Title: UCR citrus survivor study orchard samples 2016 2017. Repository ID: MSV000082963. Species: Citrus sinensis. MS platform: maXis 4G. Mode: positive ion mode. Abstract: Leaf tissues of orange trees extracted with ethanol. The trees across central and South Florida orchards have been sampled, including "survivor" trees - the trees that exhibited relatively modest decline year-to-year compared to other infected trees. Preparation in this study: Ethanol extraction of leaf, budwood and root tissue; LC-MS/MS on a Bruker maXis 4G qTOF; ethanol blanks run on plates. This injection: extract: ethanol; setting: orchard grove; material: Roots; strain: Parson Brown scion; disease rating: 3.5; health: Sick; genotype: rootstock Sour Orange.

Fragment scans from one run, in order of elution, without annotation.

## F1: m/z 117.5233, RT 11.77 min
• mz=105.0138 relInt=100
• mz=105.5207 relInt=83

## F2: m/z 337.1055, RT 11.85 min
• mz=79.0521 relInt=14
• mz=142.1158 relInt=9
• mz=147.1140 relInt=10
• mz=170.8738 relInt=15
• mz=184.8897 relInt=7
• mz=254.8795 relInt=10
• mz=309.8631 relInt=9
• mz=313.8762 relInt=10
• mz=329.8753 relInt=7
• mz=337.1053 relInt=100

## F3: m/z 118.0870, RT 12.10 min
• mz=116.9697 relInt=12
• mz=117.0660 relInt=12
• mz=117.9606 relInt=29
• mz=117.9808 relInt=14
• mz=118.0552 relInt=16
• mz=118.0879 relInt=100

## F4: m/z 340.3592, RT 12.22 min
• mz=162.1348 relInt=7
• mz=167.1066 relInt=11
• mz=198.1893 relInt=8
• mz=204.1752 relInt=7
• mz=256.9113 relInt=9
• mz=282.0789 relInt=9
• mz=291.8536 relInt=11
• mz=294.9015 relInt=15
• mz=338.1174 relInt=14
• mz=340.3571 relInt=100

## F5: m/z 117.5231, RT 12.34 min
• mz=94.9372 relInt=100

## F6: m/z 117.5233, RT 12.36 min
• mz=116.9724 relInt=100
• mz=117.0475 relInt=14
• mz=117.0702 relInt=15
• mz=117.9584 relInt=52

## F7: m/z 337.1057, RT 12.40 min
• mz=81.0688 relInt=9
• mz=184.8959 relInt=11
• mz=190.8984 relInt=10
• mz=209.9286 relInt=11
• mz=229.0880 relInt=11
• mz=288.8792 relInt=12
• mz=295.9735 relInt=11
• mz=313.8506 relInt=9
• mz=335.2609 relInt=14
• mz=337.1046 relInt=100

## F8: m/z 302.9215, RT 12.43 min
• mz=162.9061 relInt=100
• mz=180.9184 relInt=17
• mz=184.8951 relInt=15
• mz=254.8721 relInt=9
• mz=262.8351 relInt=17
• mz=263.8258 relInt=10
• mz=280.8425 relInt=8
• mz=284.8157 relInt=14
• mz=301.1350 relInt=10
• mz=301.1737 relInt=9

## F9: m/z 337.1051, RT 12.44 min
• mz=80.9454 relInt=8
• mz=197.1681 relInt=9
• mz=218.8667 relInt=14
• mz=220.1691 relInt=9
• mz=288.8600 relInt=8
• mz=290.8727 relInt=11
• mz=296.3310 relInt=9
• mz=299.9536 relInt=7
• mz=313.8665 relInt=11
• mz=337.1073 relInt=100

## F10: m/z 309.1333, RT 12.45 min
• mz=140.9645 relInt=13
• mz=154.1195 relInt=14
• mz=156.8932 relInt=15
• mz=175.9536 relInt=14
• mz=247.9500 relInt=14
• mz=251.0655 relInt=14
• mz=254.1510 relInt=10
• mz=269.0834 relInt=10
• mz=293.2848 relInt=11
• mz=309.1299 relInt=100

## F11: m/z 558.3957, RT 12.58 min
• mz=121.0293 relInt=33
• mz=150.0577 relInt=24
• mz=163.1528 relInt=14
• mz=166.0485 relInt=100
• mz=167.0543 relInt=13
• mz=234.1099 relInt=19
• mz=328.1917 relInt=27
• mz=331.2321 relInt=15
• mz=396.2531 relInt=99
• mz=558.3973 relInt=76

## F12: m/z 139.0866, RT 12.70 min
• mz=80.9498 relInt=19
• mz=97.0755 relInt=19
• mz=98.0598 relInt=16
• mz=116.9705 relInt=19
• mz=122.0709 relInt=13
• mz=125.9587 relInt=10
• mz=139.0900 relInt=100

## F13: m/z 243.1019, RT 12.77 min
• mz=107.9651 relInt=46
• mz=115.9624 relInt=58
• mz=126.0887 relInt=54
• mz=131.0485 relInt=100
• mz=178.9603 relInt=72
• mz=183.0806 relInt=71
• mz=188.0726 relInt=48
• mz=189.0518 relInt=75
• mz=199.0239 relInt=51
• mz=201.0524 relInt=55

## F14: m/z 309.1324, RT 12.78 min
• mz=140.9015 relInt=13
• mz=203.0385 relInt=12
• mz=205.1454 relInt=12
• mz=212.0986 relInt=11
• mz=254.2578 relInt=12
• mz=269.3178 relInt=11
• mz=294.2431 relInt=13
• mz=296.0970 relInt=15
• mz=307.1820 relInt=12
• mz=309.1309 relInt=100

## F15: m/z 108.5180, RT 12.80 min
• mz=98.0091 relInt=100

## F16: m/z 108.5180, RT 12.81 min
• mz=97.0100 relInt=100
• mz=106.0684 relInt=39

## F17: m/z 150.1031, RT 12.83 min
• mz=80.9473 relInt=11
• mz=82.9427 relInt=7
• mz=83.0600 relInt=21
• mz=110.0870 relInt=13
• mz=111.0675 relInt=12
• mz=132.1029 relInt=12
• mz=136.0957 relInt=10
• mz=150.1059 relInt=100

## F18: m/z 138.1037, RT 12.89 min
• mz=96.0817 relInt=22
• mz=110.0680 relInt=11
• mz=116.9713 relInt=24
• mz=121.9556 relInt=29
• mz=138.1059 relInt=100

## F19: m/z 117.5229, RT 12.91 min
• mz=76.9300 relInt=100

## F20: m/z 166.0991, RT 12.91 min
• mz=84.0454 relInt=10
• mz=107.0596 relInt=7
• mz=124.0489 relInt=6
• mz=124.0866 relInt=21
• mz=125.0829 relInt=28
• mz=125.1038 relInt=8
• mz=140.1122 relInt=7
• mz=141.9827 relInt=3
• mz=148.0759 relInt=10
• mz=166.0988 relInt=100

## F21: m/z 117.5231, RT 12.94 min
• mz=76.9333 relInt=100
• mz=94.9443 relInt=27
• mz=107.0203 relInt=32

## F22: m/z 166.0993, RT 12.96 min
• mz=80.9475 relInt=8
• mz=83.0589 relInt=18
• mz=124.0475 relInt=9
• mz=124.0874 relInt=20
• mz=125.0874 relInt=18
• mz=138.0665 relInt=12
• mz=147.0428 relInt=9
• mz=148.0880 relInt=21
• mz=162.0107 relInt=15
• mz=166.0989 relInt=100

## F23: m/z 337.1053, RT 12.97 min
• mz=97.1033 relInt=8
• mz=180.0236 relInt=7
• mz=190.9124 relInt=11
• mz=231.0351 relInt=7
• mz=288.8792 relInt=11
• mz=294.1935 relInt=9
• mz=317.2113 relInt=11
• mz=319.2608 relInt=7
• mz=335.2564 relInt=14
• mz=337.1029 relInt=100

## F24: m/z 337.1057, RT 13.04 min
• mz=125.0677 relInt=10
• mz=162.0591 relInt=6
• mz=190.9099 relInt=6
• mz=216.0768 relInt=7
• mz=228.8346 relInt=10
• mz=252.8552 relInt=10
• mz=254.9799 relInt=7
• mz=280.2350 relInt=6
• mz=335.1338 relInt=8
• mz=337.1033 relInt=100

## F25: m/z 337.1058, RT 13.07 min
• mz=97.0997 relInt=10
• mz=100.0401 relInt=6
• mz=110.0577 relInt=5
• mz=198.8645 relInt=7
• mz=218.9361 relInt=6
• mz=271.1389 relInt=5
• mz=291.0453 relInt=6
• mz=301.1829 relInt=6
• mz=313.8728 relInt=6
• mz=337.1038 relInt=100

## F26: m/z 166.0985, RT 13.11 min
• mz=83.0566 relInt=14
• mz=97.0685 relInt=14
• mz=123.0580 relInt=16
• mz=124.0892 relInt=100
• mz=125.0883 relInt=36
• mz=126.0886 relInt=22
• mz=137.0838 relInt=14
• mz=148.0849 relInt=24
• mz=150.0948 relInt=23

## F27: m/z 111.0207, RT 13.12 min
• mz=88.0048 relInt=48
• mz=88.0677 relInt=9
• mz=89.0028 relInt=16
• mz=97.0109 relInt=100
• mz=98.0077 relInt=21
• mz=100.0153 relInt=16
• mz=106.0155 relInt=84
• mz=107.0130 relInt=15
• mz=109.0195 relInt=11
• mz=111.0210 relInt=20

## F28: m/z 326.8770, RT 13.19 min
• mz=90.9767 relInt=58
• mz=190.9088 relInt=26
• mz=235.8938 relInt=37
• mz=239.0737 relInt=37
• mz=251.9099 relInt=50
• mz=261.8953 relInt=80
• mz=263.8951 relInt=100
• mz=271.0941 relInt=53
• mz=279.9087 relInt=50
• mz=281.9003 relInt=26

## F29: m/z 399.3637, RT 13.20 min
• mz=97.0658 relInt=8
• mz=98.0708 relInt=5
• mz=109.0663 relInt=6
• mz=115.0821 relInt=6
• mz=149.1286 relInt=7
• mz=190.9020 relInt=12
• mz=215.1759 relInt=5
• mz=217.1696 relInt=5
• mz=380.3022 relInt=5
• mz=399.3651 relInt=100

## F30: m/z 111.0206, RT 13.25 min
• mz=87.0054 relInt=6
• mz=88.0049 relInt=16
• mz=88.0478 relInt=8
• mz=89.0017 relInt=12
• mz=97.0108 relInt=100
• mz=98.0082 relInt=24
• mz=106.0150 relInt=45
• mz=107.0178 relInt=12
• mz=109.0238 relInt=4
• mz=111.0188 relInt=8

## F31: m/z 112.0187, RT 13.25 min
• mz=88.0045 relInt=20
• mz=89.0032 relInt=17
• mz=97.0101 relInt=100
• mz=98.0062 relInt=25
• mz=100.0119 relInt=15
• mz=106.0137 relInt=44
• mz=107.0126 relInt=40
• mz=109.0045 relInt=7
• mz=109.0196 relInt=21
• mz=110.0167 relInt=12

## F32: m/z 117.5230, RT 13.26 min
• mz=85.0326 relInt=100

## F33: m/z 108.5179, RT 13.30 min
• mz=88.0033 relInt=91
• mz=98.0091 relInt=100

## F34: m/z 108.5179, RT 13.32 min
• mz=108.0603 relInt=29
• mz=108.0788 relInt=93
• mz=108.5185 relInt=100

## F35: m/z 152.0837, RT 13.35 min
• mz=82.9446 relInt=29
• mz=109.0420 relInt=17
• mz=110.0723 relInt=22
• mz=111.0666 relInt=30
• mz=123.0878 relInt=20
• mz=124.0857 relInt=35
• mz=133.0728 relInt=14
• mz=136.1112 relInt=20
• mz=137.0985 relInt=22
• mz=152.0835 relInt=100

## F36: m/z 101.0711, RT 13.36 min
• mz=98.0061 relInt=3
• mz=101.0709 relInt=100

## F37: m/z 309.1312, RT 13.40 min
• mz=82.9415 relInt=18
• mz=90.9732 relInt=11
• mz=107.9633 relInt=10
• mz=135.0776 relInt=12
• mz=174.9415 relInt=13
• mz=176.9798 relInt=11
• mz=184.8873 relInt=10
• mz=193.0703 relInt=12
• mz=269.0977 relInt=8
• mz=309.1313 relInt=100

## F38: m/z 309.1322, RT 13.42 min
• mz=138.0523 relInt=12
• mz=165.0424 relInt=11
• mz=168.0781 relInt=15
• mz=183.0696 relInt=15
• mz=205.0607 relInt=13
• mz=224.0972 relInt=11
• mz=265.9918 relInt=12
• mz=268.3029 relInt=13
• mz=291.2025 relInt=12
• mz=309.1335 relInt=100

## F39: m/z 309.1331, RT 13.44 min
• mz=82.9432 relInt=9
• mz=102.0704 relInt=12
• mz=123.0426 relInt=8
• mz=135.0466 relInt=8
• mz=154.0127 relInt=9
• mz=240.8918 relInt=9
• mz=242.8484 relInt=9
• mz=249.0973 relInt=7
• mz=307.1232 relInt=11
• mz=309.1311 relInt=100

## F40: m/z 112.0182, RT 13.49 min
• mz=88.0036 relInt=80
• mz=89.0039 relInt=15
• mz=97.0071 relInt=65
• mz=98.0082 relInt=50
• mz=100.0107 relInt=20
• mz=102.9545 relInt=17
• mz=106.0158 relInt=100
• mz=107.0145 relInt=45
• mz=109.0181 relInt=14
• mz=110.0180 relInt=19

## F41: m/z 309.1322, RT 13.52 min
• mz=80.9460 relInt=26
• mz=82.9445 relInt=11
• mz=125.0189 relInt=6
• mz=126.1277 relInt=8
• mz=213.1169 relInt=8
• mz=240.8969 relInt=6
• mz=268.0955 relInt=8
• mz=270.2839 relInt=7
• mz=291.1628 relInt=7
• mz=309.1313 relInt=100

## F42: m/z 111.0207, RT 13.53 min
• mz=83.0559 relInt=6
• mz=88.0050 relInt=35
• mz=89.0020 relInt=10
• mz=97.0099 relInt=100
• mz=98.0064 relInt=29
• mz=100.0147 relInt=21
• mz=106.0149 relInt=51
• mz=107.0145 relInt=9
• mz=109.0200 relInt=36
• mz=111.0232 relInt=19

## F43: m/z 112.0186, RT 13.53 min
• mz=88.0070 relInt=19
• mz=89.0021 relInt=8
• mz=97.0088 relInt=100
• mz=98.0075 relInt=35
• mz=100.0132 relInt=15
• mz=101.0128 relInt=11
• mz=106.0144 relInt=57
• mz=107.0119 relInt=30
• mz=109.0179 relInt=16
• mz=110.0171 relInt=17

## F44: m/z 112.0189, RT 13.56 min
• mz=88.0049 relInt=53
• mz=89.0018 relInt=15
• mz=97.0097 relInt=100
• mz=98.0088 relInt=51
• mz=100.0138 relInt=12
• mz=101.0124 relInt=14
• mz=106.0169 relInt=40
• mz=107.0145 relInt=33
• mz=109.0198 relInt=12
• mz=112.0179 relInt=10

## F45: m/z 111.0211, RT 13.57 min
• mz=82.0661 relInt=9
• mz=88.0051 relInt=31
• mz=89.0032 relInt=19
• mz=97.0096 relInt=100
• mz=100.0117 relInt=7
• mz=101.0107 relInt=7
• mz=106.0154 relInt=46
• mz=108.9797 relInt=9
• mz=109.0217 relInt=17
• mz=111.0250 relInt=10

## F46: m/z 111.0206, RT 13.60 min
• mz=78.9971 relInt=18
• mz=88.0059 relInt=20
• mz=89.0037 relInt=8
• mz=97.0100 relInt=100
• mz=98.0093 relInt=16
• mz=100.9548 relInt=8
• mz=106.0155 relInt=52
• mz=107.0116 relInt=10
• mz=109.0187 relInt=7
• mz=111.0234 relInt=13

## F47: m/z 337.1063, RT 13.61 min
• mz=158.9652 relInt=7
• mz=162.9064 relInt=15
• mz=168.0787 relInt=6
• mz=179.0552 relInt=7
• mz=204.1591 relInt=6
• mz=292.8535 relInt=7
• mz=293.1333 relInt=8
• mz=310.1596 relInt=7
• mz=335.3101 relInt=7
• mz=337.1035 relInt=100

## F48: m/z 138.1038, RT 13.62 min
• mz=115.9639 relInt=6
• mz=116.9713 relInt=6
• mz=118.9606 relInt=8
• mz=120.0802 relInt=6
• mz=138.1011 relInt=100

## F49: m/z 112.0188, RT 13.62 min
• mz=79.0009 relInt=5
• mz=88.0053 relInt=27
• mz=88.9993 relInt=12
• mz=93.0005 relInt=6
• mz=97.0101 relInt=100
• mz=98.0088 relInt=42
• mz=100.0181 relInt=11
• mz=101.0117 relInt=7
• mz=106.0151 relInt=72
• mz=110.0161 relInt=14

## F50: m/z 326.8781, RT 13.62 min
• mz=90.9772 relInt=100
• mz=158.9652 relInt=77
• mz=192.8791 relInt=30
• mz=217.0468 relInt=24
• mz=233.9010 relInt=29
• mz=238.8833 relInt=29
• mz=261.8952 relInt=60
• mz=271.0961 relInt=26
• mz=279.9031 relInt=32
• mz=286.9037 relInt=33

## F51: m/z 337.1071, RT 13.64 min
• mz=107.9663 relInt=12
• mz=143.9977 relInt=8
• mz=149.9398 relInt=12
• mz=162.1063 relInt=8
• mz=167.9234 relInt=12
• mz=170.9290 relInt=10
• mz=241.1699 relInt=10
• mz=277.1047 relInt=8
• mz=335.1987 relInt=8
• mz=337.1107 relInt=100

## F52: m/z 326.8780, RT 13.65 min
• mz=90.9781 relInt=57
• mz=158.9649 relInt=100
• mz=239.0796 relInt=10
• mz=243.8901 relInt=18
• mz=251.9151 relInt=11
• mz=261.8997 relInt=27
• mz=263.8882 relInt=33
• mz=264.8933 relInt=9
• mz=279.9088 relInt=22
• mz=281.9010 relInt=27

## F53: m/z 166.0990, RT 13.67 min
• mz=83.0541 relInt=7
• mz=86.0596 relInt=4
• mz=124.0470 relInt=4
• mz=124.0873 relInt=22
• mz=125.0858 relInt=9
• mz=148.0844 relInt=4
• mz=149.0711 relInt=6
• mz=149.0945 relInt=4
• mz=150.0913 relInt=5
• mz=166.1004 relInt=100

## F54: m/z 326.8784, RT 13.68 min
• mz=90.9771 relInt=70
• mz=158.9641 relInt=100
• mz=215.8887 relInt=34
• mz=233.9019 relInt=44
• mz=261.8942 relInt=43
• mz=271.1011 relInt=30
• mz=279.9032 relInt=53
• mz=281.8958 relInt=23
• mz=282.8967 relInt=25
• mz=284.9100 relInt=37

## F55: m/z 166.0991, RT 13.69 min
• mz=83.0591 relInt=18
• mz=124.0846 relInt=19
• mz=125.0854 relInt=8
• mz=138.1007 relInt=8
• mz=147.0991 relInt=7
• mz=148.0879 relInt=9
• mz=148.1177 relInt=7
• mz=149.0814 relInt=16
• mz=149.1052 relInt=8
• mz=166.0990 relInt=100

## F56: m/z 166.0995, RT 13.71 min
• mz=80.9490 relInt=8
• mz=82.9444 relInt=8
• mz=124.0879 relInt=61
• mz=125.0841 relInt=31
• mz=136.0609 relInt=10
• mz=147.0880 relInt=6
• mz=148.0898 relInt=5
• mz=149.0720 relInt=12
• mz=166.1021 relInt=100

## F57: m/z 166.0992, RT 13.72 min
• mz=119.9774 relInt=23
• mz=121.9725 relInt=19
• mz=123.0585 relInt=30
• mz=123.0878 relInt=21
• mz=123.9405 relInt=23
• mz=124.0871 relInt=100
• mz=125.0760 relInt=61
• mz=126.0703 relInt=25
• mz=148.0780 relInt=29
• mz=163.9600 relInt=19

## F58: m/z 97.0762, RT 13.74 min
• mz=96.0584 relInt=13
• mz=96.9220 relInt=13
• mz=97.0765 relInt=100

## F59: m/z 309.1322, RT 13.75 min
• mz=80.9491 relInt=18
• mz=82.9447 relInt=12
• mz=111.1178 relInt=7
• mz=165.0079 relInt=8
• mz=175.9856 relInt=7
• mz=186.0540 relInt=6
• mz=268.3024 relInt=6
• mz=283.1343 relInt=7
• mz=307.2045 relInt=5
• mz=309.1320 relInt=100

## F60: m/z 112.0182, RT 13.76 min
• mz=79.9964 relInt=15
• mz=88.0058 relInt=20
• mz=89.0016 relInt=28
• mz=97.0090 relInt=100
• mz=98.0077 relInt=27
• mz=99.0065 relInt=10
• mz=106.0148 relInt=86
• mz=107.0136 relInt=41
• mz=109.0180 relInt=34
• mz=110.0233 relInt=21

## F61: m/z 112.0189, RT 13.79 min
• mz=85.0408 relInt=7
• mz=86.9653 relInt=11
• mz=88.0056 relInt=15
• mz=89.0027 relInt=9
• mz=97.0097 relInt=91
• mz=98.0052 relInt=18
• mz=100.0135 relInt=8
• mz=100.9480 relInt=8
• mz=106.0143 relInt=100
• mz=107.0127 relInt=26

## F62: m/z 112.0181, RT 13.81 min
• mz=88.0039 relInt=46
• mz=89.0034 relInt=14
• mz=97.0101 relInt=100
• mz=98.0070 relInt=54
• mz=99.0079 relInt=6
• mz=100.9559 relInt=4
• mz=106.0155 relInt=39
• mz=107.0120 relInt=18
• mz=109.0247 relInt=6
• mz=110.0155 relInt=13

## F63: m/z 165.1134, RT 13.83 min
• mz=83.0602 relInt=15
• mz=85.0745 relInt=14
• mz=108.0424 relInt=10
• mz=119.9790 relInt=14
• mz=123.0919 relInt=15
• mz=124.0889 relInt=70
• mz=137.0806 relInt=10
• mz=137.9696 relInt=15
• mz=149.0717 relInt=10
• mz=165.1117 relInt=100

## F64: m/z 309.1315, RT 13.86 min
• mz=80.9452 relInt=16
• mz=82.9319 relInt=10
• mz=90.9738 relInt=23
• mz=107.9691 relInt=10
• mz=158.9806 relInt=10
• mz=165.0926 relInt=11
• mz=198.1062 relInt=12
• mz=228.8759 relInt=21
• mz=307.1153 relInt=11
• mz=309.1323 relInt=100

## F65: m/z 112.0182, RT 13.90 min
• mz=78.9978 relInt=12
• mz=83.9242 relInt=11
• mz=88.0057 relInt=41
• mz=88.9776 relInt=10
• mz=89.0065 relInt=27
• mz=97.0100 relInt=100
• mz=98.0104 relInt=12
• mz=106.0148 relInt=78
• mz=107.0124 relInt=20
• mz=109.0180 relInt=40

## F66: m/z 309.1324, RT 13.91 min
• mz=80.9489 relInt=12
• mz=82.9330 relInt=10
• mz=90.9759 relInt=10
• mz=140.0602 relInt=11
• mz=140.0740 relInt=12
• mz=140.9046 relInt=25
• mz=141.9785 relInt=9
• mz=148.9347 relInt=10
• mz=197.1919 relInt=12
• mz=309.1295 relInt=100

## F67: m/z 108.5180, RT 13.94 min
• mz=108.0566 relInt=86
• mz=108.0790 relInt=35
• mz=108.5165 relInt=100

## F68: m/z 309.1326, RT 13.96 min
• mz=90.9748 relInt=19
• mz=107.9709 relInt=11
• mz=140.9514 relInt=12
• mz=238.0350 relInt=11
• mz=243.9335 relInt=13
• mz=270.7639 relInt=12
• mz=280.8459 relInt=12
• mz=295.1024 relInt=11
• mz=307.1479 relInt=11
• mz=309.1320 relInt=100

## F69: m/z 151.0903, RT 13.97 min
• mz=82.9458 relInt=15
• mz=91.0558 relInt=15
• mz=109.0619 relInt=18
• mz=110.0719 relInt=22
• mz=111.0797 relInt=24
• mz=117.0436 relInt=16
• mz=122.0812 relInt=17
• mz=123.0774 relInt=16
• mz=133.0681 relInt=17
• mz=151.0910 relInt=100

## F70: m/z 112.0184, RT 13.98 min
• mz=88.0042 relInt=47
• mz=88.0598 relInt=22
• mz=89.0012 relInt=18
• mz=93.8878 relInt=23
• mz=94.1242 relInt=20
• mz=97.0104 relInt=100
• mz=98.0067 relInt=57
• mz=106.0161 relInt=86
• mz=107.0155 relInt=33
• mz=112.0187 relInt=20

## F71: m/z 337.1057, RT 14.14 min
• mz=140.9717 relInt=9
• mz=142.1265 relInt=10
• mz=190.8741 relInt=8
• mz=204.9342 relInt=9
• mz=270.9981 relInt=11
• mz=298.9293 relInt=10
• mz=312.0945 relInt=10
• mz=335.2157 relInt=9
• mz=335.2563 relInt=9
• mz=337.1061 relInt=100

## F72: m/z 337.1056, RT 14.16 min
• mz=80.9494 relInt=12
• mz=90.9753 relInt=9
• mz=109.0385 relInt=6
• mz=156.9464 relInt=7
• mz=190.9025 relInt=6
• mz=268.0400 relInt=8
• mz=270.8834 relInt=7
• mz=278.9772 relInt=7
• mz=329.0921 relInt=7
• mz=337.1048 relInt=100

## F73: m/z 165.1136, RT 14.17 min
• mz=119.9686 relInt=5
• mz=123.0773 relInt=5
• mz=123.1041 relInt=6
• mz=124.0868 relInt=45
• mz=125.0828 relInt=21
• mz=141.0645 relInt=5
• mz=148.0868 relInt=11
• mz=151.9857 relInt=5
• mz=152.0172 relInt=5
• mz=165.1115 relInt=100

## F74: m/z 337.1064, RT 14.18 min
• mz=140.0639 relInt=7
• mz=167.1606 relInt=8
• mz=190.9030 relInt=14
• mz=203.0536 relInt=8
• mz=218.8860 relInt=8
• mz=279.0584 relInt=8
• mz=290.8621 relInt=10
• mz=304.0932 relInt=7
• mz=321.3024 relInt=7
• mz=337.1045 relInt=100

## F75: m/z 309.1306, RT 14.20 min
• mz=80.9478 relInt=7
• mz=82.9438 relInt=7
• mz=140.9040 relInt=22
• mz=140.9726 relInt=8
• mz=162.0636 relInt=8
• mz=169.0522 relInt=7
• mz=176.0252 relInt=7
• mz=208.9102 relInt=7
• mz=211.0828 relInt=11
• mz=309.1316 relInt=100

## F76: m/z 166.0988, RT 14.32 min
• mz=80.9493 relInt=9
• mz=83.0621 relInt=11
• mz=108.0606 relInt=7
• mz=108.0790 relInt=6
• mz=123.0966 relInt=9
• mz=124.0875 relInt=28
• mz=125.0838 relInt=33
• mz=137.1118 relInt=7
• mz=148.0943 relInt=18
• mz=166.1003 relInt=100

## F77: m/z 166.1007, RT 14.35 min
• mz=81.0436 relInt=15
• mz=102.9796 relInt=14
• mz=113.0703 relInt=13
• mz=124.0870 relInt=60
• mz=125.0824 relInt=47
• mz=125.1024 relInt=13
• mz=138.1049 relInt=11
• mz=148.0861 relInt=24
• mz=149.0732 relInt=12
• mz=166.1011 relInt=100

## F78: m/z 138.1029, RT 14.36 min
• mz=80.9465 relInt=6
• mz=96.0558 relInt=7
• mz=97.0768 relInt=13
• mz=111.0750 relInt=5
• mz=116.9640 relInt=9
• mz=118.0292 relInt=8
• mz=120.0574 relInt=9
• mz=122.0722 relInt=12
• mz=138.1006 relInt=100

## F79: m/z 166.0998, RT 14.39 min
• mz=83.0585 relInt=14
• mz=98.0729 relInt=7
• mz=121.0738 relInt=5
• mz=124.0842 relInt=17
• mz=125.0846 relInt=14
• mz=126.0986 relInt=6
• mz=148.0893 relInt=11
• mz=149.0935 relInt=14
• mz=166.1025 relInt=100

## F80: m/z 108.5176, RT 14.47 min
• mz=78.9970 relInt=96
• mz=92.0490 relInt=100

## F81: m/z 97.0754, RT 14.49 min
• mz=79.5393 relInt=11
• mz=97.0755 relInt=100

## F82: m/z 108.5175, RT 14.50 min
• mz=98.9527 relInt=100
• mz=99.5150 relInt=59
• mz=108.5175 relInt=43

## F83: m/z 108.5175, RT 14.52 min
• mz=80.9380 relInt=100
• mz=93.0568 relInt=43
• mz=98.5127 relInt=39
• mz=99.5132 relInt=51
• mz=108.5197 relInt=80

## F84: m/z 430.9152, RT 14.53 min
• mz=80.9477 relInt=7
• mz=90.9759 relInt=26
• mz=158.9649 relInt=18
• mz=184.8757 relInt=7
• mz=206.2462 relInt=6
• mz=226.9516 relInt=100
• mz=235.1133 relInt=7
• mz=294.9411 relInt=15
• mz=320.8636 relInt=9
• mz=415.2543 relInt=7

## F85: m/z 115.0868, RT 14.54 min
• mz=74.9387 relInt=8
• mz=92.9441 relInt=5
• mz=96.9442 relInt=8
• mz=109.0124 relInt=10
• mz=112.0159 relInt=12
• mz=115.0886 relInt=100

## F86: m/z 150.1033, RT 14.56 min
• mz=80.9481 relInt=18
• mz=82.9463 relInt=13
• mz=108.0526 relInt=7
• mz=109.0757 relInt=15
• mz=110.0772 relInt=9
• mz=111.0645 relInt=7
• mz=116.9693 relInt=7
• mz=122.0891 relInt=7
• mz=136.1013 relInt=7
• mz=150.1012 relInt=100

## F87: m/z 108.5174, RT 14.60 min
• mz=108.0807 relInt=100

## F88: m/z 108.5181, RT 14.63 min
• mz=92.0494 relInt=74
• mz=97.0096 relInt=95
• mz=98.0160 relInt=100

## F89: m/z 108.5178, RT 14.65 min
• mz=87.0033 relInt=16
• mz=97.0107 relInt=8
• mz=98.0139 relInt=100
• mz=100.0161 relInt=11
• mz=107.0175 relInt=11

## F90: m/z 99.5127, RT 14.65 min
• mz=74.9396 relInt=4
• mz=87.0009 relInt=3
• mz=87.9840 relInt=5
• mz=88.0057 relInt=24
• mz=89.0032 relInt=6
• mz=97.0095 relInt=100
• mz=98.0089 relInt=10

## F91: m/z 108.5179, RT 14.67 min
• mz=77.0023 relInt=3
• mz=87.0045 relInt=20
• mz=96.0099 relInt=30
• mz=97.0097 relInt=17
• mz=98.0137 relInt=100
• mz=98.1052 relInt=3

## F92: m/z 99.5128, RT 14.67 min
• mz=87.0070 relInt=7
• mz=88.0044 relInt=36
• mz=89.0029 relInt=7
• mz=96.0079 relInt=5
• mz=97.0099 relInt=100
• mz=98.0070 relInt=13

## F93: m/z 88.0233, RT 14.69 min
• mz=77.0031 relInt=64
• mz=78.0010 relInt=100
• mz=88.0224 relInt=38

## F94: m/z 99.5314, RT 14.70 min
• mz=74.9378 relInt=11
• mz=79.0185 relInt=9
• mz=87.0035 relInt=67
• mz=88.0042 relInt=17
• mz=88.0240 relInt=9
• mz=90.9480 relInt=7
• mz=96.0098 relInt=63
• mz=97.0103 relInt=100
• mz=97.0284 relInt=23
• mz=98.0066 relInt=8

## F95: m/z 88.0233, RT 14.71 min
• mz=77.9943 relInt=69
• mz=82.9978 relInt=100
• mz=85.0080 relInt=85
• mz=86.0077 relInt=69
• mz=88.0236 relInt=87

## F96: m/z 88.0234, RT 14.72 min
• mz=82.0074 relInt=33
• mz=86.0074 relInt=100
• mz=88.0236 relInt=60

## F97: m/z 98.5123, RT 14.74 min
• mz=77.9981 relInt=4
• mz=86.0075 relInt=8
• mz=87.0039 relInt=100
• mz=90.9465 relInt=8
• mz=95.0112 relInt=6
• mz=96.0095 relInt=91
• mz=97.0091 relInt=9

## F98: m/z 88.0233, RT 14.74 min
• mz=77.9993 relInt=84
• mz=86.0063 relInt=100

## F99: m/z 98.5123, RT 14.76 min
• mz=86.0071 relInt=9
• mz=86.9819 relInt=3
• mz=87.0042 relInt=100
• mz=88.0058 relInt=4
• mz=90.9459 relInt=7
• mz=95.0115 relInt=4
• mz=96.0091 relInt=77
• mz=97.0097 relInt=4

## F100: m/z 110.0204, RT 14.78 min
• mz=77.9990 relInt=12
• mz=86.0058 relInt=7
• mz=87.0043 relInt=100
• mz=95.0123 relInt=4
• mz=96.0097 relInt=81
• mz=97.0091 relInt=4
• mz=98.0132 relInt=4
• mz=99.0137 relInt=22
• mz=105.0142 relInt=9
• mz=110.0199 relInt=12

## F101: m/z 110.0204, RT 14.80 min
• mz=77.9994 relInt=11
• mz=86.0056 relInt=7
• mz=87.0040 relInt=100
• mz=96.0098 relInt=69
• mz=97.0100 relInt=5
• mz=99.0136 relInt=20
• mz=105.0165 relInt=8
• mz=110.0204 relInt=8

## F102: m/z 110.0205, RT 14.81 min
• mz=77.9994 relInt=7
• mz=86.0074 relInt=4
• mz=87.0042 relInt=100
• mz=95.0124 relInt=3
• mz=96.0094 relInt=62
• mz=97.0110 relInt=4
• mz=98.0145 relInt=4
• mz=99.0135 relInt=23
• mz=105.0155 relInt=7
• mz=110.0206 relInt=13

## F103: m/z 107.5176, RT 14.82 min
• mz=81.9992 relInt=19
• mz=86.0074 relInt=100
• mz=87.0034 relInt=42
• mz=95.0127 relInt=40
• mz=96.9597 relInt=12
• mz=98.0332 relInt=18
• mz=100.0153 relInt=15
• mz=104.0195 relInt=19
• mz=104.0389 relInt=24
• mz=105.0186 relInt=22

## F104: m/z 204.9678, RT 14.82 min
• mz=114.9722 relInt=11
• mz=118.9410 relInt=11
• mz=160.0175 relInt=15
• mz=172.0279 relInt=20
• mz=181.0326 relInt=18
• mz=185.0616 relInt=29
• mz=190.0729 relInt=14
• mz=192.0396 relInt=100
• mz=194.0587 relInt=16
• mz=201.0602 relInt=13

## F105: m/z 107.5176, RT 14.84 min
• mz=77.0015 relInt=60
• mz=78.9993 relInt=22
• mz=86.0060 relInt=28
• mz=88.9006 relInt=25
• mz=90.9884 relInt=38
• mz=95.0104 relInt=100
• mz=96.0076 relInt=26
• mz=97.0064 relInt=31
• mz=99.0115 relInt=33

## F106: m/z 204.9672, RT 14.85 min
• mz=105.0351 relInt=23
• mz=114.9721 relInt=48
• mz=128.9539 relInt=44
• mz=146.9607 relInt=27
• mz=181.9498 relInt=36
• mz=184.0567 relInt=26
• mz=185.0600 relInt=39
• mz=187.0607 relInt=28
• mz=192.0394 relInt=100
• mz=193.0465 relInt=33

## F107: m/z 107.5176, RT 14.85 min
• mz=77.0018 relInt=17
• mz=86.0066 relInt=100
• mz=90.9475 relInt=11
• mz=95.0116 relInt=84
• mz=96.0092 relInt=15
• mz=97.0094 relInt=31
• mz=99.1153 relInt=12
• mz=105.0319 relInt=14

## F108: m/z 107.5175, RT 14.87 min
• mz=86.0063 relInt=100
• mz=86.0270 relInt=16
• mz=88.0231 relInt=27
• mz=88.9515 relInt=13
• mz=93.0189 relInt=20
• mz=95.0095 relInt=49
• mz=96.0119 relInt=27
• mz=98.9469 relInt=20

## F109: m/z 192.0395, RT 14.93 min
• mz=120.9745 relInt=47
• mz=149.9468 relInt=38
• mz=159.9751 relInt=42
• mz=163.9768 relInt=38
• mz=167.9700 relInt=46
• mz=168.9275 relInt=58
• mz=169.9268 relInt=48
• mz=181.0311 relInt=72
• mz=186.9369 relInt=53
• mz=192.0397 relInt=100

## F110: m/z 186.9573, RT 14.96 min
• mz=114.9744 relInt=19
• mz=117.9768 relInt=40
• mz=118.9405 relInt=29
• mz=128.9504 relInt=44
• mz=135.9439 relInt=17
• mz=136.9529 relInt=38
• mz=144.9671 relInt=18
• mz=145.9312 relInt=21
• mz=163.9430 relInt=49
• mz=181.9527 relInt=100

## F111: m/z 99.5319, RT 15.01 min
• mz=77.9980 relInt=7
• mz=85.0458 relInt=3
• mz=86.0053 relInt=8
• mz=87.0051 relInt=100
• mz=88.0045 relInt=11
• mz=88.0216 relInt=4
• mz=90.9483 relInt=5
• mz=95.0130 relInt=4
• mz=96.0096 relInt=74
• mz=97.0107 relInt=18
